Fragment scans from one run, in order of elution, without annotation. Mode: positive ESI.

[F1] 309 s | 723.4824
| m/z | rel. int. |
|---|---|
| 373.273 | 100 |
| 355.264 | 91 |
| 374.280 | 27 |
| 391.283 | 25 |
| 356.268 | 24 |
| 315.196 | 21 |
| 159.118 | 10 |
| 161.135 | 9 |
| 319.242 | 8 |
| 337.254 | 7 |
| 201.169 | 7 |
| 269.208 | 7 |
| 338.252 | 7 |
| 235.168 | 6 |
| 247.168 | 6 |
| 313.181 | 5 |
| 407.275 | 5 |
| 83.079 | 5 |
| 251.180 | 5 |
| 273.186 | 5 |
| 296.237 | 5 |
| 720.346 | 5 |
| 211.151 | 5 |
| 353.255 | 5 |
| 196.126 | 4 |
| 254.201 | 4 |
| 255.177 | 4 |
| 515.707 | 4 |

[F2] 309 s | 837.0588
| m/z | rel. int. |
|---|---|
| 431.277 | 100 |
| 432.281 | 24 |
| 837.058 | 24 |
| 355.264 | 23 |
| 373.274 | 21 |
| 632.417 | 15 |
| 465.252 | 14 |
| 632.919 | 13 |
| 429.257 | 12 |
| 447.240 | 11 |
| 429.240 | 10 |
| 356.264 | 10 |
| 391.282 | 6 |
| 466.250 | 5 |
| 426.317 | 5 |
| 374.277 | 5 |
| 371.259 | 5 |
| 389.267 | 5 |
| 433.280 | 5 |
| 445.227 | 4 |
| 337.258 | 4 |
| 835.550 | 4 |
| 159.117 | 4 |
| 448.251 | 3 |
| 631.911 | 3 |
| 407.277 | 3 |
| 614.406 | 3 |
| 207.141 | 3 |

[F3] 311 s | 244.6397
| m/z | rel. int. |
|---|---|
| 224.128 | 100 |
| 215.119 | 60 |
| 233.127 | 58 |
| 242.135 | 49 |
| 241.135 | 38 |
| 223.120 | 20 |
| 225.119 | 16 |
| 216.131 | 15 |
| 239.180 | 15 |
| 192.122 | 15 |
| 208.065 | 15 |
| 197.105 | 13 |
| 96.089 | 13 |
| 191.117 | 13 |
| 124.067 | 13 |
| 189.091 | 12 |
| 204.898 | 11 |
| 209.121 | 11 |
| 210.135 | 11 |
| 235.113 | 11 |
| 171.031 | 11 |
| 187.108 | 11 |
| 214.103 | 11 |
| 176.074 | 10 |
| 88.072 | 10 |
| 231.131 | 10 |
| 157.104 | 9 |
| 158.070 | 9 |

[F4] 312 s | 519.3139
| m/z | rel. int. |
|---|---|
| 519.314 | 100 |
| 447.296 | 35 |
| 448.294 | 7 |
| 121.101 | 6 |
| 162.113 | 6 |
| 517.323 | 5 |
| 499.311 | 4 |
| 517.275 | 4 |
| 163.115 | 3 |
| 516.251 | 3 |
| 503.330 | 3 |
| 516.309 | 3 |
| 449.291 | 3 |
| 492.340 | 2 |
| 182.082 | 2 |
| 457.338 | 2 |
| 507.510 | 2 |
| 516.281 | 2 |
| 253.081 | 2 |
| 498.493 | 2 |
| 355.263 | 2 |
| 471.323 | 2 |
| 238.111 | 2 |
| 135.944 | 2 |
| 181.123 | 2 |
| 313.078 | 2 |
| 324.226 | 2 |
| 357.209 | 2 |

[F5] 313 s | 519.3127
| m/z | rel. int. |
|---|---|
| 519.314 | 100 |
| 447.295 | 44 |
| 162.114 | 7 |
| 448.297 | 7 |
| 517.303 | 5 |
| 131.069 | 4 |
| 500.315 | 3 |
| 495.283 | 3 |
| 447.237 | 2 |
| 431.256 | 2 |
| 325.232 | 2 |
| 229.789 | 2 |
| 413.261 | 2 |
| 505.654 | 2 |
| 445.235 | 2 |
| 90.053 | 2 |
| 516.295 | 2 |
| 118.096 | 2 |
| 389.253 | 2 |
| 516.232 | 2 |
| 516.359 | 2 |
| 395.261 | 2 |
| 499.209 | 2 |
| 203.178 | 2 |
| 159.127 | 2 |
| 169.128 | 2 |
| 370.288 | 2 |
| 475.244 | 2 |

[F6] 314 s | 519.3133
| m/z | rel. int. |
|---|---|
| 519.314 | 100 |
| 447.296 | 49 |
| 448.295 | 16 |
| 162.114 | 6 |
| 495.288 | 4 |
| 516.293 | 3 |
| 517.351 | 3 |
| 431.273 | 3 |
| 467.315 | 3 |
| 431.209 | 2 |
| 171.118 | 2 |
| 448.010 | 2 |
| 331.210 | 2 |
| 205.086 | 2 |
| 230.768 | 2 |
| 188.070 | 2 |
| 419.276 | 2 |
| 447.353 | 2 |
| 483.299 | 2 |
| 389.261 | 2 |
| 135.079 | 2 |
| 193.157 | 2 |
| 294.160 | 2 |
| 314.148 | 2 |
| 339.256 | 2 |
| 200.148 | 2 |
| 226.197 | 2 |
| 260.159 | 2 |

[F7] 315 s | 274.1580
| m/z | rel. int. |
|---|---|
| 233.130 | 100 |
| 224.129 | 59 |
| 250.132 | 52 |
| 272.157 | 48 |
| 263.149 | 42 |
| 235.122 | 35 |
| 254.146 | 32 |
| 177.065 | 30 |
| 218.122 | 30 |
| 223.110 | 28 |
| 260.147 | 27 |
| 129.070 | 26 |
| 81.068 | 25 |
| 198.125 | 24 |
| 113.966 | 23 |
| 156.058 | 22 |
| 231.112 | 21 |
| 245.134 | 21 |
| 195.136 | 20 |
| 262.885 | 19 |
| 178.070 | 18 |
| 252.143 | 18 |
| 263.325 | 18 |
| 206.114 | 17 |
| 135.970 | 17 |
| 162.139 | 16 |
| 193.122 | 16 |
| 227.179 | 16 |

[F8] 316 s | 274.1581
| m/z | rel. int. |
|---|---|
| 224.123 | 100 |
| 233.132 | 62 |
| 263.152 | 55 |
| 215.124 | 54 |
| 254.148 | 41 |
| 250.132 | 39 |
| 256.157 | 34 |
| 264.156 | 27 |
| 196.145 | 25 |
| 211.045 | 25 |
| 215.066 | 25 |
| 169.087 | 23 |
| 220.117 | 20 |
| 178.096 | 19 |
| 241.136 | 19 |
| 245.096 | 19 |
| 260.145 | 19 |
| 215.093 | 18 |
| 125.100 | 17 |
| 157.102 | 17 |
| 167.024 | 17 |
| 243.123 | 17 |
| 271.230 | 17 |
| 166.076 | 16 |
| 171.070 | 16 |
| 242.127 | 16 |
| 272.136 | 16 |
| 236.105 | 15 |

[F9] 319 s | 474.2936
| m/z | rel. int. |
|---|---|
| 431.277 | 100 |
| 474.290 | 52 |
| 355.263 | 26 |
| 432.284 | 23 |
| 429.227 | 18 |
| 447.246 | 11 |
| 356.270 | 10 |
| 448.259 | 8 |
| 465.249 | 8 |
| 437.278 | 8 |
| 432.243 | 7 |
| 449.277 | 7 |
| 430.255 | 7 |
| 451.234 | 7 |
| 417.334 | 6 |
| 410.328 | 6 |
| 436.272 | 6 |
| 471.238 | 6 |
| 472.271 | 6 |
| 459.305 | 6 |
| 149.014 | 6 |
| 274.107 | 6 |
| 175.152 | 5 |
| 393.207 | 5 |
| 448.775 | 5 |
| 121.057 | 5 |
| 195.135 | 5 |
| 460.314 | 5 |

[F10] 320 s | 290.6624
| m/z | rel. int. |
|---|---|
| 279.156 | 100 |
| 270.151 | 49 |
| 289.130 | 33 |
| 131.004 | 26 |
| 278.161 | 25 |
| 155.072 | 24 |
| 279.053 | 24 |
| 231.143 | 24 |
| 273.141 | 23 |
| 269.108 | 22 |
| 139.113 | 21 |
| 151.047 | 21 |
| 224.128 | 21 |
| 269.132 | 21 |
| 169.091 | 20 |
| 264.141 | 20 |
| 272.137 | 20 |
| 135.118 | 20 |
| 287.146 | 20 |
| 143.086 | 19 |
| 273.205 | 19 |
| 251.134 | 18 |
| 159.048 | 17 |
| 149.010 | 17 |
| 137.058 | 16 |
| 184.124 | 16 |
| 183.069 | 16 |
| 200.113 | 16 |

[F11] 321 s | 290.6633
| m/z | rel. int. |
|---|---|
| 279.155 | 100 |
| 251.133 | 31 |
| 261.139 | 28 |
| 119.082 | 22 |
| 131.000 | 21 |
| 282.148 | 19 |
| 137.061 | 15 |
| 87.058 | 14 |
| 212.136 | 13 |
| 252.127 | 13 |
| 280.156 | 13 |
| 228.144 | 12 |
| 264.133 | 12 |
| 269.145 | 12 |
| 243.118 | 11 |
| 169.106 | 10 |
| 254.151 | 10 |
| 261.187 | 10 |
| 261.846 | 10 |
| 279.192 | 10 |
| 129.981 | 10 |
| 236.061 | 10 |
| 272.145 | 10 |
| 100.990 | 9 |
| 195.138 | 9 |
| 214.114 | 9 |
| 221.102 | 9 |
| 242.147 | 9 |

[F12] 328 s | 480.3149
| m/z | rel. int. |
|---|---|
| 480.319 | 100 |
| 335.189 | 78 |
| 353.197 | 57 |
| 462.305 | 56 |
| 75.026 | 31 |
| 335.245 | 27 |
| 317.181 | 21 |
| 478.314 | 20 |
| 444.300 | 18 |
| 353.243 | 16 |
| 92.054 | 16 |
| 227.142 | 16 |
| 427.284 | 16 |
| 426.268 | 14 |
| 371.231 | 13 |
| 377.222 | 12 |
| 145.100 | 12 |
| 336.198 | 10 |
| 337.254 | 10 |
| 243.139 | 10 |
| 355.268 | 10 |
| 461.214 | 10 |
| 173.132 | 9 |
| 446.249 | 9 |
| 464.306 | 9 |
| 443.221 | 9 |
| 462.102 | 9 |
| 428.310 | 8 |

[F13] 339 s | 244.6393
| m/z | rel. int. |
|---|---|
| 242.138 | 100 |
| 233.130 | 82 |
| 224.127 | 65 |
| 145.100 | 22 |
| 215.127 | 20 |
| 243.137 | 20 |
| 206.112 | 17 |
| 81.067 | 12 |
| 194.097 | 12 |
| 161.077 | 11 |
| 199.159 | 11 |
| 232.112 | 11 |
| 230.951 | 10 |
| 238.047 | 10 |
| 91.057 | 10 |
| 214.100 | 10 |
| 163.067 | 10 |
| 191.103 | 10 |
| 211.120 | 10 |
| 226.132 | 9 |
| 242.196 | 9 |
| 223.117 | 9 |
| 109.102 | 9 |
| 227.123 | 8 |
| 143.087 | 8 |
| 159.031 | 8 |
| 181.121 | 8 |
| 189.049 | 8 |

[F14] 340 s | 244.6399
| m/z | rel. int. |
|---|---|
| 242.136 | 100 |
| 233.130 | 86 |
| 224.126 | 75 |
| 153.076 | 18 |
| 215.122 | 18 |
| 232.119 | 16 |
| 203.102 | 15 |
| 224.181 | 11 |
| 187.111 | 11 |
| 161.080 | 10 |
| 187.041 | 10 |
| 206.118 | 10 |
| 211.040 | 10 |
| 242.098 | 10 |
| 188.100 | 10 |
| 105.068 | 9 |
| 218.119 | 9 |
| 218.243 | 9 |
| 189.057 | 8 |
| 223.021 | 8 |
| 146.117 | 8 |
| 173.137 | 8 |
| 225.167 | 7 |
| 208.113 | 7 |
| 125.029 | 7 |
| 161.131 | 7 |
| 213.077 | 7 |
| 217.073 | 7 |

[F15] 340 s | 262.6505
| m/z | rel. int. |
|---|---|
| 242.136 | 100 |
| 224.128 | 85 |
| 233.133 | 68 |
| 215.118 | 37 |
| 206.117 | 23 |
| 261.128 | 23 |
| 254.139 | 20 |
| 172.131 | 18 |
| 223.114 | 17 |
| 243.097 | 15 |
| 249.110 | 13 |
| 173.063 | 13 |
| 147.114 | 12 |
| 176.071 | 12 |
| 197.110 | 12 |
| 255.224 | 12 |
| 257.959 | 12 |
| 115.054 | 11 |
| 189.086 | 11 |
| 213.161 | 11 |
| 245.035 | 11 |
| 183.086 | 11 |
| 219.176 | 11 |
| 195.251 | 10 |
| 217.078 | 10 |
| 224.096 | 10 |
| 226.081 | 10 |
| 231.104 | 10 |

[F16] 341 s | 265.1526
| m/z | rel. int. |
|---|---|
| 233.132 | 100 |
| 242.134 | 68 |
| 224.126 | 66 |
| 215.120 | 37 |
| 254.146 | 19 |
| 145.108 | 11 |
| 263.154 | 11 |
| 170.080 | 10 |
| 257.110 | 10 |
| 191.103 | 9 |
| 169.070 | 9 |
| 245.143 | 9 |
| 148.123 | 9 |
| 231.176 | 8 |
| 221.082 | 8 |
| 133.092 | 7 |
| 152.066 | 7 |
| 213.182 | 7 |
| 181.088 | 7 |
| 157.063 | 7 |
| 173.136 | 7 |
| 206.118 | 7 |
| 163.112 | 6 |
| 223.108 | 6 |
| 81.073 | 6 |
| 125.031 | 6 |
| 222.125 | 6 |
| 224.102 | 6 |

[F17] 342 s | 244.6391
| m/z | rel. int. |
|---|---|
| 242.137 | 100 |
| 233.130 | 79 |
| 224.128 | 33 |
| 241.129 | 18 |
| 133.100 | 15 |
| 206.113 | 15 |
| 206.134 | 13 |
| 215.122 | 13 |
| 201.088 | 12 |
| 145.111 | 11 |
| 124.096 | 10 |
| 172.076 | 10 |
| 203.131 | 10 |
| 183.092 | 10 |
| 130.049 | 9 |
| 216.089 | 8 |
| 216.134 | 8 |
| 186.099 | 8 |
| 93.067 | 8 |
| 159.106 | 8 |
| 170.083 | 8 |
| 229.068 | 8 |
| 79.052 | 8 |
| 161.075 | 7 |
| 97.990 | 7 |
| 130.991 | 7 |
| 159.006 | 7 |
| 167.075 | 7 |

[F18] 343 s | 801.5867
| m/z | rel. int. |
|---|---|
| 373.275 | 100 |
| 355.263 | 78 |
| 356.268 | 27 |
| 374.276 | 25 |
| 391.281 | 15 |
| 392.294 | 6 |
| 261.190 | 6 |
| 371.257 | 6 |
| 337.256 | 6 |
| 389.254 | 4 |
| 393.204 | 4 |
| 465.251 | 4 |
| 357.274 | 4 |
| 228.190 | 4 |
| 247.173 | 4 |
| 275.198 | 4 |
| 799.564 | 3 |
| 319.238 | 3 |
| 801.589 | 3 |
| 391.184 | 3 |
| 393.233 | 3 |
| 799.493 | 3 |
| 245.148 | 3 |
| 207.136 | 3 |
| 287.206 | 3 |
| 784.600 | 3 |
| 394.192 | 3 |
| 675.006 | 3 |

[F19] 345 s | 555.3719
| m/z | rel. int. |
|---|---|
| 131.069 | 100 |
| 455.317 | 43 |
| 166.087 | 29 |
| 456.312 | 22 |
| 189.119 | 21 |
| 555.377 | 21 |
| 120.080 | 18 |
| 167.086 | 15 |
| 337.256 | 13 |
| 132.072 | 13 |
| 542.999 | 11 |
| 103.074 | 11 |
| 520.339 | 11 |
| 342.217 | 11 |
| 553.323 | 11 |
| 221.152 | 10 |
| 117.088 | 10 |
| 312.162 | 10 |
| 161.117 | 10 |
| 553.304 | 10 |
| 183.088 | 9 |
| 109.069 | 9 |
| 446.210 | 9 |
| 521.347 | 9 |
| 193.133 | 9 |
| 550.313 | 9 |
| 146.102 | 9 |
| 454.277 | 9 |

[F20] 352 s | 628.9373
| m/z | rel. int. |
|---|---|
| 357.280 | 100 |
| 449.257 | 70 |
| 431.245 | 46 |
| 358.279 | 24 |
| 161.135 | 21 |
| 355.266 | 14 |
| 414.246 | 11 |
| 627.367 | 10 |
| 413.233 | 10 |
| 450.257 | 7 |
| 147.118 | 7 |
| 261.189 | 7 |
| 611.282 | 6 |
| 299.144 | 6 |
| 358.240 | 6 |
| 223.081 | 6 |
| 189.157 | 6 |
| 254.153 | 6 |
| 432.236 | 6 |
| 626.328 | 6 |
| 229.079 | 5 |
| 595.320 | 5 |
| 163.045 | 5 |
| 193.088 | 5 |
| 259.091 | 5 |
| 373.217 | 5 |
| 451.243 | 5 |
| 249.183 | 5 |

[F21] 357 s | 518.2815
| m/z | rel. int. |
|---|---|
| 495.265 | 100 |
| 449.258 | 74 |
| 431.247 | 71 |
| 413.239 | 54 |
| 467.270 | 52 |
| 395.232 | 18 |
| 466.256 | 18 |
| 465.248 | 17 |
| 468.276 | 16 |
| 450.261 | 14 |
| 432.249 | 13 |
| 414.237 | 12 |
| 429.245 | 11 |
| 493.238 | 11 |
| 477.251 | 11 |
| 485.263 | 10 |
| 496.265 | 9 |
| 469.273 | 7 |
| 495.179 | 7 |
| 180.105 | 7 |
| 515.294 | 7 |
| 516.364 | 7 |
| 516.289 | 7 |
| 447.257 | 6 |
| 132.100 | 6 |
| 515.335 | 6 |
| 515.248 | 6 |
| 383.336 | 5 |

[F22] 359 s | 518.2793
| m/z | rel. int. |
|---|---|
| 495.261 | 100 |
| 449.258 | 56 |
| 431.248 | 55 |
| 467.269 | 49 |
| 496.262 | 33 |
| 413.237 | 24 |
| 465.255 | 24 |
| 450.257 | 21 |
| 493.247 | 18 |
| 432.250 | 12 |
| 515.290 | 10 |
| 513.273 | 8 |
| 395.227 | 8 |
| 515.326 | 8 |
| 468.269 | 7 |
| 498.491 | 7 |
| 396.231 | 7 |
| 414.235 | 7 |
| 466.271 | 7 |
| 333.204 | 6 |
| 445.187 | 6 |
| 180.102 | 6 |
| 415.243 | 6 |
| 429.219 | 5 |
| 448.244 | 5 |
| 497.260 | 5 |
| 516.303 | 5 |
| 518.275 | 5 |

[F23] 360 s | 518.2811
| m/z | rel. int. |
|---|---|
| 495.260 | 100 |
| 431.245 | 73 |
| 413.235 | 66 |
| 449.260 | 63 |
| 467.266 | 37 |
| 447.239 | 31 |
| 450.268 | 25 |
| 465.246 | 21 |
| 496.257 | 20 |
| 516.322 | 19 |
| 395.229 | 18 |
| 433.241 | 14 |
| 493.240 | 13 |
| 414.250 | 12 |
| 432.235 | 11 |
| 337.209 | 10 |
| 499.348 | 10 |
| 516.281 | 10 |
| 145.064 | 9 |
| 393.225 | 9 |
| 109.100 | 9 |
| 233.153 | 9 |
| 231.140 | 9 |
| 469.258 | 9 |
| 499.266 | 9 |
| 515.351 | 8 |
| 180.108 | 8 |
| 283.108 | 8 |

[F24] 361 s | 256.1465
| m/z | rel. int. |
|---|---|
| 224.130 | 100 |
| 245.138 | 97 |
| 233.131 | 95 |
| 215.122 | 60 |
| 234.129 | 55 |
| 225.131 | 48 |
| 228.156 | 46 |
| 223.119 | 36 |
| 237.147 | 36 |
| 121.099 | 35 |
| 249.070 | 32 |
| 179.082 | 32 |
| 253.117 | 31 |
| 79.056 | 30 |
| 144.093 | 30 |
| 219.135 | 30 |
| 203.102 | 29 |
| 234.106 | 29 |
| 235.193 | 28 |
| 85.064 | 26 |
| 160.064 | 26 |
| 214.119 | 25 |
| 249.129 | 25 |
| 113.061 | 24 |
| 145.010 | 24 |
| 239.127 | 24 |
| 191.005 | 23 |
| 137.058 | 23 |

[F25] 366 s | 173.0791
| m/z | rel. int. |
|---|---|
| 173.079 | 100 |
| 132.002 | 15 |
| 98.059 | 12 |
| 119.089 | 11 |
| 149.943 | 10 |
| 114.010 | 9 |
| 149.965 | 9 |
| 147.056 | 9 |
| 150.014 | 8 |
| 167.013 | 7 |
| 155.974 | 6 |

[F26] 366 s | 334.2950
| m/z | rel. int. |
|---|---|
| 334.299 | 100 |
| 258.142 | 21 |
| 121.099 | 14 |
| 124.112 | 11 |
| 244.987 | 10 |
| 284.174 | 9 |
| 316.281 | 9 |
| 251.095 | 9 |
| 257.174 | 9 |
| 249.811 | 9 |
| 294.185 | 9 |
| 242.259 | 8 |
| 287.133 | 8 |
| 147.052 | 8 |
| 297.174 | 8 |
| 328.694 | 8 |
| 202.156 | 8 |
| 300.197 | 8 |
| 308.167 | 8 |
| 317.675 | 8 |
| 157.103 | 7 |
| 237.122 | 7 |
| 305.154 | 7 |
| 76.036 | 7 |
| 116.066 | 7 |
| 149.100 | 7 |
| 174.018 | 7 |
| 229.984 | 7 |

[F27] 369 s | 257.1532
| m/z | rel. int. |
|---|---|
| 237.144 | 100 |
| 225.131 | 90 |
| 234.138 | 67 |
| 159.092 | 57 |
| 177.089 | 57 |
| 175.090 | 54 |
| 170.075 | 44 |
| 109.098 | 43 |
| 95.087 | 42 |
| 175.149 | 42 |
| 195.081 | 42 |
| 123.042 | 39 |
| 255.104 | 39 |
| 203.052 | 37 |
| 125.993 | 35 |
| 156.060 | 35 |
| 187.107 | 34 |
| 94.070 | 33 |
| 173.108 | 33 |
| 192.092 | 32 |
| 228.125 | 32 |
| 83.084 | 30 |
| 121.103 | 30 |
| 173.978 | 30 |
| 189.095 | 30 |
| 134.012 | 29 |
| 81.069 | 28 |
| 186.140 | 27 |

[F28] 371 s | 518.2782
| m/z | rel. int. |
|---|---|
| 495.263 | 100 |
| 413.237 | 75 |
| 431.249 | 61 |
| 467.267 | 56 |
| 449.260 | 51 |
| 395.227 | 22 |
| 432.248 | 15 |
| 450.260 | 13 |
| 496.267 | 11 |
| 414.242 | 10 |
| 468.273 | 10 |
| 497.266 | 9 |
| 516.309 | 7 |
| 262.258 | 6 |
| 515.308 | 6 |
| 516.371 | 6 |
| 125.033 | 5 |
| 415.247 | 5 |
| 476.268 | 5 |
| 477.259 | 5 |
| 121.101 | 5 |
| 478.256 | 5 |
| 515.347 | 4 |
| 497.323 | 4 |
| 507.499 | 4 |
| 513.286 | 4 |
| 389.264 | 4 |
| 447.362 | 4 |

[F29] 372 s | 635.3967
| m/z | rel. int. |
|---|---|
| 635.395 | 100 |
| 563.373 | 25 |
| 565.376 | 4 |
| 564.380 | 4 |
| 393.263 | 2 |
| 273.162 | 2 |
| 122.063 | 2 |
| 133.101 | 2 |
| 434.266 | 2 |
| 129.051 | 2 |
| 131.076 | 2 |
| 429.714 | 2 |
| 189.158 | 2 |
| 415.258 | 2 |
| 614.268 | 2 |
| 633.323 | 2 |
| 459.285 | 1 |
| 110.076 | 1 |
| 128.109 | 1 |
| 414.252 | 1 |
| 611.334 | 1 |
| 121.085 | 1 |
| 287.159 | 1 |
| 383.174 | 1 |
| 482.807 | 1 |
| 633.240 | 1 |
| 199.029 | 1 |
| 374.240 | 1 |

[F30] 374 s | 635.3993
| m/z | rel. int. |
|---|---|
| 635.397 | 100 |
| 563.378 | 62 |
| 564.376 | 9 |
| 429.233 | 5 |
| 380.751 | 3 |
| 431.250 | 3 |
| 462.327 | 3 |
| 632.291 | 3 |
| 347.196 | 3 |
| 348.160 | 3 |
| 488.310 | 3 |
| 625.914 | 3 |
| 99.046 | 3 |
| 143.816 | 3 |
| 565.394 | 3 |
| 172.105 | 3 |
| 604.384 | 3 |
| 632.341 | 3 |
| 348.104 | 2 |
| 275.196 | 2 |
| 243.130 | 2 |
| 366.120 | 2 |
| 116.072 | 2 |
| 249.168 | 2 |
| 283.090 | 2 |
| 555.024 | 2 |
| 574.420 | 2 |
| 590.342 | 2 |

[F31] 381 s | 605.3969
| m/z | rel. int. |
|---|---|
| 605.394 | 100 |
| 410.258 | 60 |
| 410.763 | 47 |
| 447.240 | 36 |
| 392.755 | 35 |
| 309.261 | 34 |
| 355.267 | 30 |
| 401.759 | 26 |
| 121.102 | 26 |
| 373.272 | 25 |
| 429.236 | 25 |
| 401.250 | 25 |
| 400.252 | 24 |
| 413.261 | 24 |
| 427.222 | 22 |
| 603.341 | 21 |
| 411.209 | 20 |
| 199.152 | 20 |
| 388.215 | 19 |
| 310.264 | 18 |
| 392.247 | 18 |
| 227.147 | 17 |
| 377.151 | 16 |
| 181.129 | 14 |
| 260.166 | 14 |
| 418.258 | 14 |
| 411.258 | 13 |
| 587.322 | 13 |

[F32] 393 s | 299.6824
| m/z | rel. int. |
|---|---|
| 265.159 | 100 |
| 256.153 | 83 |
| 274.171 | 74 |
| 238.135 | 60 |
| 159.116 | 58 |
| 135.076 | 52 |
| 247.150 | 51 |
| 280.271 | 51 |
| 285.123 | 50 |
| 149.134 | 47 |
| 143.088 | 43 |
| 155.107 | 37 |
| 173.142 | 37 |
| 238.156 | 36 |
| 195.096 | 35 |
| 215.126 | 35 |
| 256.107 | 35 |
| 245.854 | 34 |
| 108.089 | 31 |
| 116.986 | 31 |
| 200.157 | 30 |
| 229.139 | 30 |
| 247.100 | 30 |
| 196.115 | 29 |
| 252.213 | 29 |
| 159.055 | 28 |
| 184.120 | 28 |
| 266.150 | 28 |

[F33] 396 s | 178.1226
| m/z | rel. int. |
|---|---|
| 178.125 | 100 |
| 119.048 | 18 |
| 131.001 | 16 |
| 81.010 | 10 |
| 141.002 | 8 |
| 151.089 | 7 |
| 84.959 | 6 |
| 172.029 | 6 |
| 98.974 | 5 |
| 132.002 | 4 |
| 135.994 | 4 |

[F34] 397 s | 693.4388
| m/z | rel. int. |
|---|---|
| 693.442 | 100 |
| 621.419 | 40 |
| 622.417 | 14 |
| 318.299 | 6 |
| 199.880 | 4 |
| 603.902 | 3 |
| 340.278 | 3 |
| 623.433 | 3 |
| 222.147 | 3 |
| 279.237 | 3 |
| 690.506 | 3 |
| 118.066 | 3 |
| 243.070 | 3 |
| 483.097 | 2 |
| 604.311 | 2 |
| 123.048 | 2 |
| 286.086 | 2 |
| 298.208 | 2 |
| 422.004 | 2 |
| 473.772 | 2 |
| 315.183 | 2 |
| 691.430 | 2 |
| 417.242 | 2 |
| 690.646 | 2 |
| 157.104 | 2 |
| 494.219 | 2 |
| 476.389 | 2 |
| 610.355 | 2 |

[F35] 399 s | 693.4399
| m/z | rel. int. |
|---|---|
| 693.439 | 100 |
| 621.416 | 33 |
| 690.486 | 7 |
| 622.422 | 5 |
| 538.226 | 4 |
| 319.307 | 3 |
| 684.603 | 3 |
| 543.364 | 3 |
| 525.584 | 3 |
| 623.415 | 3 |
| 657.398 | 3 |
| 424.810 | 2 |
| 192.113 | 2 |
| 643.541 | 2 |
| 189.160 | 2 |
| 337.186 | 2 |
| 103.073 | 2 |
| 625.790 | 2 |
| 690.353 | 2 |
| 208.095 | 2 |
| 569.285 | 2 |
| 621.343 | 2 |
| 655.364 | 2 |
| 420.400 | 2 |
| 185.130 | 2 |
| 207.144 | 2 |
| 233.184 | 2 |
| 435.242 | 2 |

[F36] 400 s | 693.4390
| m/z | rel. int. |
|---|---|
| 693.442 | 100 |
| 621.413 | 32 |
| 622.418 | 15 |
| 318.302 | 12 |
| 690.494 | 8 |
| 415.278 | 4 |
| 525.190 | 4 |
| 563.381 | 3 |
| 497.178 | 3 |
| 338.205 | 3 |
| 691.493 | 3 |
| 435.398 | 3 |
| 377.267 | 3 |
| 378.114 | 3 |
| 502.288 | 3 |
| 502.835 | 3 |
| 600.291 | 3 |
| 674.359 | 3 |
| 690.406 | 3 |
| 144.060 | 2 |
| 552.297 | 2 |
| 297.134 | 2 |
| 231.207 | 2 |
| 501.759 | 2 |
| 528.279 | 2 |
| 667.214 | 2 |
| 383.271 | 2 |
| 623.454 | 2 |

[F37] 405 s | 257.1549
| m/z | rel. int. |
|---|---|
| 234.138 | 100 |
| 225.134 | 69 |
| 246.149 | 62 |
| 237.143 | 31 |
| 216.128 | 29 |
| 255.155 | 24 |
| 243.144 | 22 |
| 233.128 | 19 |
| 81.067 | 16 |
| 93.069 | 11 |
| 178.093 | 11 |
| 203.061 | 9 |
| 207.124 | 9 |
| 184.093 | 9 |
| 188.096 | 9 |
| 204.107 | 9 |
| 107.084 | 7 |
| 170.078 | 7 |
| 157.070 | 7 |
| 239.094 | 7 |
| 179.085 | 6 |
| 197.061 | 6 |
| 181.057 | 6 |
| 198.114 | 6 |
| 185.105 | 5 |
| 235.137 | 5 |
| 227.149 | 5 |
| 177.044 | 5 |

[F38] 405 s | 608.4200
| m/z | rel. int. |
|---|---|
| 357.280 | 100 |
| 608.420 | 99 |
| 449.257 | 41 |
| 431.248 | 40 |
| 358.283 | 31 |
| 413.235 | 23 |
| 467.270 | 16 |
| 599.414 | 12 |
| 599.916 | 12 |
| 432.254 | 11 |
| 447.243 | 10 |
| 395.227 | 9 |
| 450.262 | 7 |
| 468.271 | 7 |
| 429.234 | 7 |
| 339.271 | 6 |
| 414.243 | 5 |
| 359.290 | 5 |
| 448.249 | 5 |
| 215.178 | 5 |
| 451.265 | 5 |
| 247.168 | 4 |
| 221.153 | 4 |
| 161.133 | 4 |
| 411.268 | 4 |
| 149.130 | 4 |
| 600.415 | 3 |
| 249.186 | 3 |

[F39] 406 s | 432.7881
| m/z | rel. int. |
|---|---|
| 357.280 | 100 |
| 412.275 | 81 |
| 421.281 | 78 |
| 431.247 | 70 |
| 413.236 | 45 |
| 412.773 | 42 |
| 421.785 | 31 |
| 403.271 | 30 |
| 358.279 | 25 |
| 395.227 | 21 |
| 403.775 | 14 |
| 413.275 | 12 |
| 414.244 | 10 |
| 422.283 | 9 |
| 411.266 | 8 |
| 396.237 | 6 |
| 195.139 | 5 |
| 81.068 | 5 |
| 416.247 | 5 |
| 275.206 | 4 |
| 394.276 | 4 |
| 215.181 | 4 |
| 422.783 | 4 |
| 404.275 | 4 |
| 121.103 | 4 |
| 414.285 | 4 |
| 149.131 | 4 |
| 415.239 | 4 |

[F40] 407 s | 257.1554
| m/z | rel. int. |
|---|---|
| 234.139 | 100 |
| 225.134 | 74 |
| 246.148 | 64 |
| 237.144 | 32 |
| 243.144 | 28 |
| 233.131 | 19 |
| 216.130 | 12 |
| 207.121 | 12 |
| 255.151 | 11 |
| 181.096 | 10 |
| 157.069 | 9 |
| 170.078 | 8 |
| 239.151 | 8 |
| 235.141 | 7 |
| 197.101 | 7 |
| 171.086 | 6 |
| 217.078 | 6 |
| 226.136 | 5 |
| 236.136 | 5 |
| 136.048 | 4 |
| 191.100 | 4 |
| 193.101 | 4 |
| 153.017 | 4 |
| 156.079 | 4 |
| 83.082 | 4 |
| 93.067 | 4 |

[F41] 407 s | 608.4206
| m/z | rel. int. |
|---|---|
| 357.280 | 100 |
| 608.421 | 97 |
| 431.248 | 49 |
| 449.258 | 47 |
| 413.237 | 36 |
| 358.284 | 24 |
| 467.266 | 17 |
| 395.228 | 14 |
| 450.261 | 13 |
| 414.239 | 11 |
| 432.253 | 10 |
| 447.242 | 9 |
| 599.410 | 8 |
| 429.234 | 5 |
| 339.269 | 5 |
| 411.267 | 5 |
| 468.274 | 5 |
| 247.170 | 4 |
| 275.199 | 4 |
| 403.266 | 4 |
| 412.271 | 4 |
| 396.229 | 4 |
| 359.287 | 4 |
| 321.257 | 4 |
| 261.186 | 4 |
| 161.135 | 4 |
| 448.246 | 4 |
| 201.164 | 3 |

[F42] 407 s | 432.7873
| m/z | rel. int. |
|---|---|
| 412.274 | 100 |
| 357.279 | 78 |
| 431.247 | 67 |
| 413.238 | 60 |
| 421.281 | 57 |
| 412.776 | 34 |
| 403.270 | 33 |
| 395.226 | 26 |
| 421.780 | 23 |
| 358.284 | 21 |
| 403.768 | 15 |
| 414.240 | 13 |
| 394.261 | 7 |
| 261.186 | 7 |
| 396.230 | 7 |
| 247.168 | 6 |
| 339.272 | 6 |
| 187.151 | 6 |
| 275.200 | 5 |
| 201.164 | 5 |
| 215.184 | 5 |
| 429.231 | 5 |
| 394.768 | 4 |
| 404.271 | 4 |
| 175.147 | 4 |
| 411.269 | 3 |
| 413.773 | 3 |
| 131.086 | 3 |

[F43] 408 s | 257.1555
| m/z | rel. int. |
|---|---|
| 234.139 | 100 |
| 246.148 | 59 |
| 225.134 | 44 |
| 237.143 | 30 |
| 233.130 | 21 |
| 255.154 | 20 |
| 243.143 | 14 |
| 207.125 | 10 |
| 224.128 | 7 |
| 178.093 | 7 |
| 216.132 | 7 |
| 161.073 | 7 |
| 93.069 | 7 |
| 107.081 | 6 |
| 226.137 | 6 |
| 228.139 | 6 |
| 163.069 | 6 |
| 198.116 | 6 |
| 81.068 | 5 |
| 197.103 | 5 |
| 199.066 | 5 |
| 239.054 | 4 |
| 245.860 | 4 |
| 164.076 | 4 |
| 175.012 | 4 |
| 170.079 | 4 |
| 236.138 | 4 |
| 184.096 | 4 |

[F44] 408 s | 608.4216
| m/z | rel. int. |
|---|---|
| 608.418 | 100 |
| 357.280 | 73 |
| 449.257 | 36 |
| 431.247 | 28 |
| 413.235 | 20 |
| 358.284 | 16 |
| 467.267 | 14 |
| 450.261 | 11 |
| 432.249 | 9 |
| 395.229 | 9 |
| 161.134 | 8 |
| 599.412 | 8 |
| 599.919 | 6 |
| 447.242 | 5 |
| 448.249 | 5 |
| 215.179 | 4 |
| 396.234 | 4 |
| 414.243 | 4 |
| 147.117 | 3 |
| 468.270 | 3 |
| 359.287 | 3 |
| 590.406 | 3 |
| 275.204 | 3 |
| 263.195 | 3 |
| 429.244 | 3 |
| 149.134 | 3 |
| 189.167 | 3 |
| 175.149 | 2 |

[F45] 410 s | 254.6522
| m/z | rel. int. |
|---|---|
| 234.138 | 100 |
| 225.135 | 73 |
| 216.132 | 27 |
| 243.150 | 19 |
| 246.149 | 19 |
| 184.091 | 18 |
| 177.083 | 18 |
| 109.100 | 13 |
| 233.136 | 13 |
| 224.120 | 11 |
| 253.142 | 10 |
| 157.072 | 8 |
| 193.096 | 8 |
| 217.159 | 7 |
| 95.085 | 7 |
| 162.082 | 7 |
| 203.060 | 7 |
| 236.866 | 6 |
| 175.104 | 6 |
| 185.102 | 6 |
| 191.104 | 6 |

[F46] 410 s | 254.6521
| m/z | rel. int. |
|---|---|
| 225.135 | 100 |
| 234.139 | 98 |
| 233.134 | 45 |
| 107.085 | 37 |
| 184.094 | 28 |
| 243.145 | 27 |
| 246.147 | 23 |
| 216.130 | 20 |
| 144.073 | 17 |
| 245.137 | 13 |
| 231.093 | 12 |
| 119.090 | 11 |
| 198.113 | 10 |
| 239.017 | 10 |
| 91.052 | 9 |
| 181.089 | 9 |
| 134.051 | 9 |
| 182.080 | 9 |
| 177.085 | 9 |
| 239.980 | 9 |
| 181.056 | 9 |
| 191.098 | 9 |
| 119.014 | 8 |
| 138.062 | 8 |
| 179.079 | 8 |
| 203.060 | 8 |
| 174.097 | 8 |
| 189.893 | 8 |

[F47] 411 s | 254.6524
| m/z | rel. int. |
|---|---|
| 225.134 | 100 |
| 234.141 | 90 |
| 216.129 | 46 |
| 233.127 | 40 |
| 246.147 | 24 |
| 170.076 | 23 |
| 243.146 | 23 |
| 243.089 | 18 |
| 93.069 | 17 |
| 237.214 | 17 |
| 236.752 | 16 |
| 107.088 | 15 |
| 204.111 | 14 |
| 119.085 | 14 |
| 237.153 | 13 |
| 105.069 | 12 |
| 189.108 | 12 |
| 217.071 | 11 |
| 233.807 | 11 |
| 212.107 | 10 |
| 123.114 | 10 |
| 171.076 | 10 |
| 198.115 | 10 |
| 237.015 | 10 |
| 221.119 | 9 |
| 196.095 | 9 |

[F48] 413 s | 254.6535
| m/z | rel. int. |
|---|---|
| 225.137 | 100 |
| 233.130 | 52 |
| 234.137 | 48 |
| 243.138 | 42 |
| 246.143 | 26 |
| 166.081 | 26 |
| 247.096 | 20 |
| 245.773 | 17 |
| 212.129 | 16 |
| 109.023 | 16 |
| 193.044 | 16 |
| 237.130 | 15 |
| 195.064 | 15 |
| 236.894 | 15 |
| 207.120 | 14 |
| 164.079 | 13 |
| 178.096 | 13 |
| 216.106 | 13 |
| 241.084 | 13 |
| 217.072 | 12 |
| 227.097 | 12 |
| 194.135 | 11 |
| 206.112 | 11 |
| 224.119 | 11 |
| 169.073 | 11 |
| 216.135 | 11 |
| 251.084 | 11 |
| 177.087 | 10 |

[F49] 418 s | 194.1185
| m/z | rel. int. |
|---|---|
| 194.121 | 100 |
| 135.044 | 19 |
| 191.114 | 14 |
| 135.118 | 10 |
| 171.104 | 10 |
| 154.968 | 8 |
| 167.074 | 7 |
| 184.092 | 6 |

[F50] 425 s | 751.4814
| m/z | rel. int. |
|---|---|
| 751.481 | 100 |
| 679.462 | 40 |
| 680.458 | 14 |
| 131.072 | 12 |
| 457.199 | 6 |
| 749.038 | 5 |
| 262.103 | 5 |
| 374.176 | 4 |
| 438.289 | 4 |
| 523.123 | 4 |
| 642.426 | 4 |
| 86.095 | 4 |
| 137.058 | 4 |
| 441.286 | 4 |
| 617.807 | 4 |
| 340.283 | 4 |
| 471.226 | 4 |
| 537.222 | 4 |
| 749.509 | 4 |
| 201.984 | 4 |
| 433.205 | 4 |
| 439.286 | 4 |
| 748.396 | 4 |
| 331.987 | 3 |
| 447.287 | 3 |
| 654.221 | 3 |
| 733.403 | 3 |
| 344.195 | 3 |

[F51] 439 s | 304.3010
| m/z | rel. int. |
|---|---|
| 304.303 | 100 |
| 212.240 | 16 |
| 91.055 | 9 |
| 273.166 | 7 |
| 213.241 | 7 |
| 261.129 | 6 |
| 302.306 | 5 |
| 217.162 | 5 |
| 249.290 | 5 |
| 95.084 | 5 |
| 233.132 | 5 |
| 270.155 | 5 |
| 86.120 | 5 |
| 211.203 | 5 |
| 238.119 | 5 |
| 302.280 | 4 |
| 285.247 | 4 |
| 123.116 | 4 |
| 261.967 | 4 |
| 218.122 | 4 |
| 271.119 | 4 |
| 276.965 | 4 |
| 109.100 | 4 |
| 234.947 | 4 |
| 284.292 | 4 |
| 112.034 | 3 |
| 165.102 | 3 |
| 92.059 | 3 |

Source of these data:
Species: Mus musculus
Instrument: maXis
Preparation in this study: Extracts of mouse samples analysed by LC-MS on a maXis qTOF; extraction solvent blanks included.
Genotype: Cd8a knockout
Model: MUP-uPA
Dataset: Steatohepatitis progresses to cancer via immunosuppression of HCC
